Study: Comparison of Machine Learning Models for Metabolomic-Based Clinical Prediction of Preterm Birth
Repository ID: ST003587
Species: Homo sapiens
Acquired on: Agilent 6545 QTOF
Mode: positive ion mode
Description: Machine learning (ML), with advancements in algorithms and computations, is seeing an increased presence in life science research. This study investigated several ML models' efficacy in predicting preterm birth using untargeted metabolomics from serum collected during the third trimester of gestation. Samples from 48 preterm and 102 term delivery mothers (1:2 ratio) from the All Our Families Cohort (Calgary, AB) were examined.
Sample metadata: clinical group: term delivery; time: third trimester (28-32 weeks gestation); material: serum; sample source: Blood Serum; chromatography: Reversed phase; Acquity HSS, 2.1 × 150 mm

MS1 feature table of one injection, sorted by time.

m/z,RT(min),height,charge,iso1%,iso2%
502.309,4.74,6.7e2,-,-,-
708.917,4.74,6.2e2,-,-,-
426.235,4.74,5.5e2,-,-,-
774.943,4.74,1.3e3,-,-,-
734.422,4.74,7.2e2,-,-,-
805.960,4.74,7.1e2,-,-,-
830.477,4.75,1.7e3,1,63,-
279.096,4.75,1.5e3,-,-,-
283.114,4.75,8.3e2,-,-,-
726.415,4.75,7.8e2,-,-,-
145.134,4.75,5.8e2,-,-,-
783.947,4.75,1.6e3,-,-,-
427.741,4.75,9.2e2,2,57,-
597.765,4.75,7.2e2,2,63,-
168.138,4.76,3.0e3,-,-,-
216.099,4.76,1.2e3,-,-,-
424.732,4.76,7.2e2,-,-,-
608.756,4.76,5.8e2,2,55,-
539.667,4.76,5.8e2,-,-,-
405.759,4.76,2.1e3,2,51,-
592.345,4.76,1.7e3,1,39,-
289.160,4.76,8.3e2,-,-,-
810.505,4.76,7.7e2,-,-,-
752.959,4.76,7.3e2,2,97,-
861.996,4.76,6.7e2,-,-,-
251.125,4.77,2.8e3,-,-,-
789.464,4.77,1.5e3,-,-,-
775.445,4.77,1.4e3,-,-,-
329.156,4.77,1.2e3,-,-,-
253.140,4.77,8.9e2,-,-,-
917.528,4.77,8.8e2,-,-,-
626.372,4.77,7.4e2,-,-,-
525.740,4.77,7.3e2,2,46,-
218.115,4.78,1.9e3,-,-,-
414.235,4.78,1.6e3,-,-,-
416.750,4.78,1.1e3,2,45,-
782.944,4.78,9.4e2,2,85,-
733.424,4.78,8.8e2,-,-,-
840.485,4.78,7.5e2,-,-,-
239.088,4.78,1.7e3,-,-,-
653.334,4.78,9.7e2,-,-,-
838.978,4.78,7.7e2,-,-,-
251.175,4.79,2.4e3,1,16,-
209.114,4.79,1.5e3,-,-,-
121.088,4.79,1.1e3,-,-,-
179.068,4.79,1.0e3,-,-,-
126.593,4.79,7.8e2,-,-,-
835.496,4.79,7.6e2,-,-,-
495.275,4.79,7.6e2,-,-,-
576.350,4.79,6.5e2,-,-,-
808.488,4.79,6.5e2,-,-,-
126.091,4.79,3.7e3,-,-,-
391.192,4.79,1.6e3,-,-,-
792.200,4.79,9.9e2,-,-,-
642.870,4.79,8.4e2,2,80,-
338.161,4.79,6.8e2,-,-,-
792.402,4.79,6.2e2,-,-,-
791.997,4.80,1.4e3,-,-,-
791.798,4.80,1.3e3,-,-,-
830.978,4.80,1.2e3,-,-,-
655.279,4.80,1.0e3,2,81,-
894.513,4.80,7.3e2,-,-,-
699.409,4.80,6.1e2,-,-,-
684.852,4.80,5.8e2,-,-,-
211.144,4.80,2.0e3,-,-,-
839.481,4.80,1.9e3,2,66,-
895.015,4.80,1.3e3,1,52,-
666.270,4.80,1.2e3,2,67,-
886.011,4.80,1.1e3,1,74,-
685.355,4.80,1.1e3,-,-,-
685.102,4.80,8.7e2,2,45,-
638.383,4.80,7.3e2,-,-,-
790.458,4.80,7.2e2,-,-,-
161.058,4.81,1.2e3,-,-,-
848.505,4.81,7.3e2,-,-,-
576.690,4.81,6.4e2,3,62,-
165.089,4.82,1.9e3,-,-,-
580.345,4.82,1.9e3,1,40,-
676.669,4.82,1.5e3,3,105,-
895.516,4.82,1.2e3,2,57,-
472.283,4.82,1.2e3,2,59,-
838.480,4.82,1.1e3,-,-,-
698.407,4.82,1.0e3,-,-,-
565.224,4.82,6.9e2,2,72,-
781.949,4.82,6.3e2,-,-,-
234.112,4.82,6.3e2,-,-,-
576.215,4.82,5.9e2,2,64,-
446.294,4.83,4.0e3,1,18,-
886.513,4.83,1.4e3,1,46,-
215.126,4.83,1.2e3,-,-,-
951.050,4.83,1.1e3,-,-,-
894.013,4.83,8.2e2,-,-,-
272.185,4.83,3.9e3,1,13,-
429.267,4.83,8.9e2,-,-,-
837.483,4.83,7.3e2,-,-,-
613.375,4.83,7.2e2,-,-,-
917.028,4.83,6.2e2,-,-,-
613.339,4.84,3.9e3,1,25,-
788.466,4.84,2.6e3,-,-,-
318.164,4.84,2.3e3,2,26,-
